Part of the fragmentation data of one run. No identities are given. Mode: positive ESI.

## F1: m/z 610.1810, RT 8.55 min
149.0444 16
221.0835 25
239.0940 17
281.0503 12
285.0087 29
299.0608 22
355.0687 100
400.9835 10
415.0350 10
418.9940 7

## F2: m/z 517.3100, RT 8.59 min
329.2321 17
397.3089 18
432.1461 20
457.2764 60
459.3698 28
472.8122 20
481.3864 43
482.3700 21
499.3195 100
500.4288 43

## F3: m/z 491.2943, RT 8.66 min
361.3589 21
376.3788 18
403.2515 25
429.2514 16
431.2248 44
433.4596 30
455.2476 29
456.3925 27
473.3916 100
474.2797 44

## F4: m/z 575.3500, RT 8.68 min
385.3026 32
445.3207 36
499.3930 47
501.4615 28
515.2901 44
517.4072 84
531.1987 48
540.3300 41
557.3639 100
558.3196 45

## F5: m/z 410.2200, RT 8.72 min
123.0600 11
222.2051 9
280.2215 14
347.2335 9
350.3671 16
374.3781 13
375.4325 17
391.3792 19
392.2955 100
393.3365 37

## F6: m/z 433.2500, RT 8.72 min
98.9838 100
208.9521 25
210.9489 30
212.9465 2
320.9177 7
322.9132 5

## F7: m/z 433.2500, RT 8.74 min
209.0453 13
210.9857 14
289.1731 9
318.9796 10
320.9505 100
321.9557 13
323.0241 81
397.3888 19
415.3081 64
416.3445 32

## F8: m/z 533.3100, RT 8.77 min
271.1091 15
403.3163 27
445.4531 21
449.4928 16
457.5569 19
473.1973 44
475.4525 33
515.3798 100
516.3414 45
525.0973 26

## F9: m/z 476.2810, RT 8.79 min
123.0494 5
401.3314 5
416.2321 5
417.1487 4
440.2083 6
441.3658 14
457.5061 5
458.5172 23
459.2912 100
460.2967 4

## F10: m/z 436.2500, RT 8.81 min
99.1005 30
157.1296 15
323.0878 13
325.1560 18
373.6716 14
376.2072 20
377.3307 39
391.3663 32
418.2964 88
419.3613 100

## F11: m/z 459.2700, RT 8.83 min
321.2386 14
327.2368 21
339.3867 15
399.1746 22
403.2860 31
413.4308 13
414.4161 13
423.4455 24
441.1933 94
442.3580 100

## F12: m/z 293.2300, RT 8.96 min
123.1592 7
165.1770 7
219.0440 8
221.2329 6
233.1275 8
237.2008 5
239.3029 10
251.2870 7
274.2936 5
275.2585 100

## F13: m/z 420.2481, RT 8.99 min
140.1164 47
198.1057 89
291.1319 26
294.3148 19
336.3956 34
360.2856 20
362.2783 20
385.3051 31
402.3584 79
403.2340 100

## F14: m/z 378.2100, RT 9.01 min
98.9973 21
115.1335 14
123.0557 17
141.0536 24
248.1879 29
295.1951 16
308.3221 20
343.2997 16
360.3061 100
361.1956 42

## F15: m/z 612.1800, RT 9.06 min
149.0443 66
221.0833 59
285.0085 86
286.0087 37
287.0056 68
299.0609 41
301.0577 35
355.0683 63
356.0690 38
357.0661 100

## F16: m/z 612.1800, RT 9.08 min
221.1001 4
281.1078 3
282.1404 3
283.0326 5
355.0886 53
356.1244 41
357.0992 100
579.2908 6
594.5087 6
595.4138 10

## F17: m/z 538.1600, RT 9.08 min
149.0443 83
151.0409 23
167.0549 24
281.0502 53
283.0472 57
299.0607 92
300.0611 41
301.0576 100
346.9726 32
417.0333 77

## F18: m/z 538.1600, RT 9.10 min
281.0286 8
282.1543 4
283.0367 12
505.0990 38
520.5562 9
521.1882 100
522.0719 3

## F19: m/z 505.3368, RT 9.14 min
140.0584 100
166.1729 4
198.1160 6
279.2064 19
308.1973 50
417.2254 3
445.2385 4
446.6823 4
447.4337 6
487.3047 8

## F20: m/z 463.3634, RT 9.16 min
375.3982 4
376.2982 35
403.2977 19
404.2497 5
405.2690 8
407.2144 7
419.3366 5
427.3119 7
445.2844 41
446.2678 100

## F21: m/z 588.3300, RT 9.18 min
140.0773 62
198.2183 6
205.1315 7
373.1768 18
528.3181 5
529.6284 12
530.3404 100
553.4230 9
570.3673 18
571.4883 20

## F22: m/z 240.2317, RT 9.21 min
100.1363 21
141.1603 5
152.1892 5
164.0628 10
181.2061 100
182.0606 6
183.2370 5
194.0869 10
222.1568 65
223.1784 23

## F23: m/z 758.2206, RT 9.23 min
149.0442 48
221.0832 31
225.0420 26
239.0939 24
281.0501 49
299.0604 100
341.0163 29
355.0681 36
359.0270 68
415.0345 40

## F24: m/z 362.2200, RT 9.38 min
97.1304 8
113.0950 8
123.0933 8
157.1348 19
288.1732 10
302.0930 17
303.1890 8
327.1678 26
344.1765 30
345.1837 100

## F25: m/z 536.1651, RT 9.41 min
149.0444 49
167.0549 16
221.0835 10
223.0627 10
281.0504 57
299.0609 100
341.0169 8
344.9752 21
359.0275 16
415.0352 45

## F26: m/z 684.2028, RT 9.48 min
149.0441 28
221.0832 31
225.0417 28
239.0938 21
285.0084 21
299.0603 17
341.0164 47
355.0683 57
359.0270 100
429.0870 34

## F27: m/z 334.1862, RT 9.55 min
97.1161 24
115.0478 37
141.0968 23
149.0037 28
169.0589 40
171.1890 43
274.1509 29
306.2774 47
316.3709 71
317.2819 100

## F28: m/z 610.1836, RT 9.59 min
149.0443 17
221.0834 24
239.0939 16
281.0503 12
285.0087 28
299.0607 22
355.0686 100
400.9833 10
415.0351 10
418.9937 7

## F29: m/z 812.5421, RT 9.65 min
207.9467 29
454.4091 4
605.7601 35
627.6213 100
645.7537 4
714.6936 14
725.6714 40
741.2169 3
794.4996 4
795.4406 4

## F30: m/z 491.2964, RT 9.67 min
362.3566 48
407.2415 21
425.4342 17
432.3523 17
433.1043 13
434.4083 14
449.1376 19
457.4469 19
474.3166 100
475.4153 50

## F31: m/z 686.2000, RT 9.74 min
149.0442 52
221.0832 43
341.0164 44
343.0144 52
355.0690 53
357.0670 58
359.0273 93
360.0272 55
361.0252 100
431.0853 48

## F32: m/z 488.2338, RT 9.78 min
327.2788 39
340.1817 100
341.2031 7
368.2122 24
375.1860 99
376.3553 7
428.2440 10
453.3852 10
470.2751 91
471.2587 83

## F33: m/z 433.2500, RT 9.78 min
98.9838 100
208.9521 15
210.9491 19
320.9177 3
332.1321 2

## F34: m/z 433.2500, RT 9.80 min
210.9836 17
318.9715 18
320.9084 100
322.0617 13
322.8857 80
345.1068 10
375.3691 11
388.3419 22
415.2415 55
416.2750 20

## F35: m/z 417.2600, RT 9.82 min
123.0563 9
329.1837 13
357.2294 22
359.3392 18
371.1467 9
373.3210 13
385.3850 11
399.1776 100
400.3238 75
401.0806 12

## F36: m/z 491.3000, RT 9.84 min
343.1669 9
389.3616 12
403.1665 19
415.4072 19
417.3020 11
431.3015 31
433.2447 21
447.1706 18
473.3548 100
474.2292 37

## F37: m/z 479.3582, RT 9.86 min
102.1273 9
161.0355 9
163.0511 38
179.0461 29
193.0616 62
308.1960 36
374.2426 25
392.2523 59
423.1317 100
447.1720 7

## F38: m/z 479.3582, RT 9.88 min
392.3144 100
393.3417 3
419.2409 5
421.3308 8
423.2130 31
424.2578 5
435.2183 4
447.2842 5
461.2554 25
462.5590 6

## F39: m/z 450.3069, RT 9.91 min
123.1187 6
320.2362 3
373.2614 3
390.1805 8
392.2100 100
393.2379 5
404.4158 3
415.3290 5
432.3214 22
433.2462 15

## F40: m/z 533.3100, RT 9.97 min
327.2631 10
403.3294 8
457.4083 13
473.2393 19
474.5535 10
475.4323 32
489.4954 17
515.5261 100
516.3295 23
524.8306 23

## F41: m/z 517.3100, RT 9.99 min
390.8489 15
457.2293 37
459.2824 23
473.3763 19
481.2418 20
485.3907 17
499.2314 100
500.4075 37
508.7408 17
509.3647 13

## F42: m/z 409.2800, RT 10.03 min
321.3213 9
347.2805 4
348.7311 5
349.3742 12
351.2702 6
363.3988 9
373.3448 16
374.2570 5
391.3276 100
392.3677 13

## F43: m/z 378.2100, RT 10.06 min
97.1245 12
113.1066 12
115.1162 11
125.1639 8
141.1202 8
293.0808 9
320.3676 16
343.3416 20
360.3340 100
361.2711 50

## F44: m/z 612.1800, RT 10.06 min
149.0443 23
221.0833 27
239.0938 18
285.0088 22
287.0055 18
299.0605 18
301.0580 16
355.0686 60
356.0691 36
357.0663 100

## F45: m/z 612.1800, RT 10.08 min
221.2751 3
281.1729 4
283.1669 4
355.1401 48
356.1567 30
357.1610 100
373.1956 5
579.2568 9
594.6126 6
595.4498 9

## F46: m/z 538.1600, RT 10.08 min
149.0444 74
167.0548 24
281.0501 47
282.0506 24
283.0476 55
299.0607 80
300.0612 38
301.0579 100
346.9731 26
417.0335 76

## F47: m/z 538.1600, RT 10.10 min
281.0210 8
282.0348 5
282.9998 11
504.5204 2
505.1669 31
519.7513 3
520.5643 9
521.1822 100
522.1125 2

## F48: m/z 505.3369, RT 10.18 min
112.1194 3
140.0769 100
166.1501 3
198.1243 6
279.2303 17
308.1809 43
447.4092 6
487.4427 7

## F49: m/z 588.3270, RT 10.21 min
140.0202 50
373.2334 10
494.4437 3
512.3679 3
528.8155 7
530.2207 100
544.3622 4
553.3965 5
570.4377 10
571.4434 9

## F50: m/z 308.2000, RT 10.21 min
102.0911 4
164.1062 1
207.1119 59
224.1384 35
225.1228 2
290.1706 6
290.2003 2
291.1678 3
308.1969 100

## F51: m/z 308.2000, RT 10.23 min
197.1881 4
207.0988 100
221.1707 5
224.1989 71
225.1300 11
238.1431 4
248.2024 11
249.1141 10
290.2790 49
291.2498 46

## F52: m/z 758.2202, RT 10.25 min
149.0441 81
199.1681 31
221.0832 36
225.0417 40
239.0937 27
281.0499 57
299.0604 100
341.0161 34
344.9744 35
359.0270 76

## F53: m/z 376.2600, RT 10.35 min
98.9889 16
157.1331 18
292.1644 10
293.2846 44
318.2758 14
331.3105 10
340.1728 13
341.2278 49
358.2151 89
359.1917 100

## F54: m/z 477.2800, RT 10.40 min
102.1273 100
106.8963 6
123.0416 6
137.0563 9
164.9200 18
357.1468 32
393.0842 14
437.4839 5
467.2475 5
477.2767 16

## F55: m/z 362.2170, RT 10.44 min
99.0480 14
113.0652 16
123.1127 12
157.1490 11
302.2311 12
306.3402 8
326.1726 20
327.1898 17
344.3319 43
345.2131 100

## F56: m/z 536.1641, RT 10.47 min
149.0444 47
167.0549 16
221.0835 10
223.0628 10
281.0503 57
299.0609 100
341.0168 7
344.9751 22
359.0274 16
415.0352 43

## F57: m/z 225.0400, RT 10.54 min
109.1078 4
123.1281 4
165.1807 13
167.0970 4
179.1584 11
183.1604 6
189.1814 5
207.1372 51
208.1003 12
209.0828 100

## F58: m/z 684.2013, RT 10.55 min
149.0442 26
221.0833 30
225.0418 29
239.0938 19
285.0084 19
299.0605 16
341.0163 47
355.0683 60
359.0271 100
429.0868 33

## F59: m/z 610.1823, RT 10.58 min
149.0442 17
221.0833 25
239.0938 16
281.0501 12
285.0086 29
299.0606 23
355.0684 100
400.9828 10
415.0349 10
418.9934 7

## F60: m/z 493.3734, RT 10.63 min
102.0967 60
392.3447 92
405.1873 16
419.3118 21
433.1877 70
435.2487 33
457.7366 15
475.4683 100
476.3466 23
484.6751 12

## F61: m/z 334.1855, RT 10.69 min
97.0807 16
115.0956 16
157.1054 22
169.1158 15
204.0574 15
257.1579 14
271.1634 16
299.2688 20
316.2389 54
317.2020 100

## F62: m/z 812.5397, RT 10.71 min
207.9821 33
341.3834 3
454.3514 4
605.7228 35
627.6570 100
714.6951 22
725.6382 37
777.7020 3
794.5458 14
795.7094 5

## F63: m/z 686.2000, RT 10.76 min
149.0442 47
221.0831 56
341.0160 45
343.0143 46
355.0680 49
357.0661 60
359.0270 83
360.0275 48
361.0244 100
431.0849 51

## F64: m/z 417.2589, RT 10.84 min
329.1151 12
333.2376 13
335.1107 10
357.1846 19
359.3195 16
373.0745 21
381.2599 12
382.3434 9
399.3248 100
400.2993 73

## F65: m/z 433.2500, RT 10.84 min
98.9840 100
208.9524 21
210.9494 30
320.9183 5
322.9160 3

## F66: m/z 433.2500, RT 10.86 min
209.0764 9
211.0187 12
319.1139 14
320.9872 100
321.9194 7
322.9766 67
375.3852 8
387.4214 7
415.3365 61
416.3505 31

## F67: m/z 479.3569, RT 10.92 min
367.2345 7
392.3276 100
405.3051 6
419.2804 22
421.4336 13
433.5065 8
436.3087 7
443.3980 8
461.3324 53
462.2909 14

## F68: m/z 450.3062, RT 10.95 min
267.2363 8
283.2058 8
390.3187 8
392.2767 100
406.3008 9
409.2418 12
414.4249 12
415.2408 9
432.3444 81
433.3754 35

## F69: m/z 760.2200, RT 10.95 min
149.0443 60
184.0727 100
281.0500 52
299.0611 87
300.0612 36
301.0574 43
355.0679 36
359.0279 36
361.0241 35
417.0330 54

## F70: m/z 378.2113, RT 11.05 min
97.0652 33
99.0439 35
102.0273 23
138.0905 22
172.7851 23
266.1829 100
304.1178 27
333.0491 24
343.0168 22
360.2824 58

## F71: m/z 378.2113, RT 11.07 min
141.1602 15
157.0674 16
248.2376 16
266.2663 15
318.2478 18
334.1947 15
342.3427 15
343.3222 30
360.2710 100
361.2754 50

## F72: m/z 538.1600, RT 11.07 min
149.0443 79
167.0549 27
281.0501 51
282.0505 21
283.0474 57
299.0608 88
300.0612 40
301.0579 100
346.9727 27
417.0329 78

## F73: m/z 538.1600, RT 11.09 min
281.0787 9
282.0168 4
283.0423 11
504.5471 3
505.1747 37
520.4230 10
521.1816 100
522.0258 3

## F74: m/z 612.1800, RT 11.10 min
149.0444 22
221.0834 26
239.0940 18
285.0087 25
287.0059 20
299.0610 19
301.0582 14
355.0688 65
356.0694 35
357.0663 100

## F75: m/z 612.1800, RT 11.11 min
221.1257 4
281.1170 3
283.0509 7
355.1283 55
356.1148 35
357.1070 100
373.1773 6
579.2252 8
594.4396 4
595.3699 7

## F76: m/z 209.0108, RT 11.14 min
123.0449 6
133.0487 6
149.1505 27
151.1421 14
163.1495 11
167.1156 12
181.1182 6
191.1184 100
191.8771 9
192.9940 17

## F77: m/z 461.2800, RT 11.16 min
341.3247 16
387.3384 17
389.2912 12
401.2832 23
403.4174 32
405.4045 28
417.1512 30
420.1825 13
443.3957 100
444.3324 52

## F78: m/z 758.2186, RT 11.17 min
149.0443 61
221.0832 36
225.0418 28
239.0941 24
281.0500 56
299.0606 100
341.0168 30
355.0683 42
359.0271 71
415.0350 53

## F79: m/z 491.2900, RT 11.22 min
393.2532 14
431.2473 23
433.3233 11
435.2098 10
449.3492 19
455.3465 21
456.3848 19
459.3687 12
473.3509 100
474.3937 23

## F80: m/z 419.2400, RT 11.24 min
127.1599 32
275.2859 55
293.2159 22
319.3031 11
345.2428 13
359.2493 18
383.3646 14
401.2670 100
402.2564 15
410.9879 26

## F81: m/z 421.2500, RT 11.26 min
155.0504 15
319.3974 7
361.3093 28
363.2293 14
375.2451 20
376.3106 52
377.3000 11
385.4258 15
403.3750 100
404.3938 25

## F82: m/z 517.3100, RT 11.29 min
356.3907 17
357.2956 18
379.4153 20
387.2822 35
441.4154 23
457.2145 56
459.3048 34
481.3877 15
499.3002 100
500.4001 72

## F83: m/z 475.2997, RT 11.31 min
341.2770 10
373.2967 28
374.2902 10
415.2663 34
416.2824 20
417.2797 26
419.2437 11
431.1980 11
457.3168 100
458.2976 95

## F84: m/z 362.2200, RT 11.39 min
113.1228 12
157.1421 9
179.2325 8
232.2756 9
285.2458 10
299.3543 9
302.1905 13
327.1201 13
344.3177 51
345.2743 100

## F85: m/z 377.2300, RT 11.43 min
263.0938 8
293.2838 5
317.2146 17
319.2893 9
321.0524 11
331.2601 9
333.0672 6
341.3285 7
359.3204 100
360.2104 17

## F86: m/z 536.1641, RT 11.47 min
149.0443 49
167.0549 15
221.0833 10
223.0627 10
281.0502 58
299.0608 100
341.0166 8
344.9749 20
359.0272 14
415.0350 46

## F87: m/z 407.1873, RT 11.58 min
239.3019 9
347.3279 23
348.6634 8
349.3002 21
361.3594 8
371.4590 16
379.3317 8
388.3780 12
389.3301 100
390.2983 17

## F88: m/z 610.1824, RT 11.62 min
149.0444 16
221.0835 25
239.0940 16
281.0503 12
285.0087 27
299.0608 21
355.0687 100
400.9835 10
415.0352 10
418.9940 7

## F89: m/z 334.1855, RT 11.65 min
97.0641 100
99.0435 54
101.0595 47
109.0643 36
113.0596 44
115.0758 50
123.0801 64
311.2406 35
316.1883 98
316.2263 47

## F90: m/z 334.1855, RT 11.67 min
101.0880 35
109.1045 22
115.1016 29
157.1284 16
167.1106 15
171.2066 26
274.1436 20
299.2325 34
316.3344 58
317.2337 100

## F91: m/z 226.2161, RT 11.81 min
86.1136 24
153.0529 4
154.1147 6
166.1833 49
167.2022 100
168.1157 11
180.1184 8
184.1683 19
208.1520 57
209.2410 17

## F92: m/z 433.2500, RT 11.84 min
98.9838 100
208.9522 13
210.9489 18
212.9476 3
320.9175 3

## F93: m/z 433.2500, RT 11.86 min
209.0822 8
211.0499 23
318.9686 18
321.0266 100
322.9494 92
345.1548 12
373.2184 9
415.4204 65
416.3839 32
424.9054 22

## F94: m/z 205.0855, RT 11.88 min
123.0294 5
138.1658 4
143.1033 16
145.1236 22
147.1561 10
160.2050 6
161.0662 10
164.9440 6
187.2243 100
188.0069 8

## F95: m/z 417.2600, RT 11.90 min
329.2165 18
341.2695 18
357.1885 36
359.1400 17
373.2408 17
385.3300 17
398.6826 15
399.3531 100
400.2903 55
401.1291 19

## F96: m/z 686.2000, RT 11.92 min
149.0442 44
221.0833 49
341.0163 49
343.0148 56
355.0675 47
357.0660 68
359.0272 100
360.0276 51
361.0245 93
431.0854 53

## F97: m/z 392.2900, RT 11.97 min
149.0226 6
150.0263 4
207.1115 2
290.1812 5
306.1790 4
307.1848 10
308.1963 100
374.2421 54

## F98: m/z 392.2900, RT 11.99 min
149.0064 11
150.0640 4
262.2605 3
279.2823 5
280.2957 11
290.2596 7
307.2873 4
308.2494 27
374.3257 100
375.2895 11

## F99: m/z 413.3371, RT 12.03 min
255.2101 27
269.2412 49
325.2372 29
353.2347 28
354.2391 18
356.2331 16
367.3611 19
369.2083 20
395.2031 100
396.2047 40

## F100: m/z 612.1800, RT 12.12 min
149.0443 23
221.0832 30
239.0940 21
285.0087 26
287.0051 20
299.0608 20
301.0575 14
355.0685 63
356.0691 39
357.0662 100

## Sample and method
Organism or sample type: Homo sapiens
Instrument: LTQ Orbitrap Velos
Time: 36 h
Method: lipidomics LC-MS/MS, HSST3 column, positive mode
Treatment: icMERS-CoV infection
Material: primary lung fibroblasts
Project: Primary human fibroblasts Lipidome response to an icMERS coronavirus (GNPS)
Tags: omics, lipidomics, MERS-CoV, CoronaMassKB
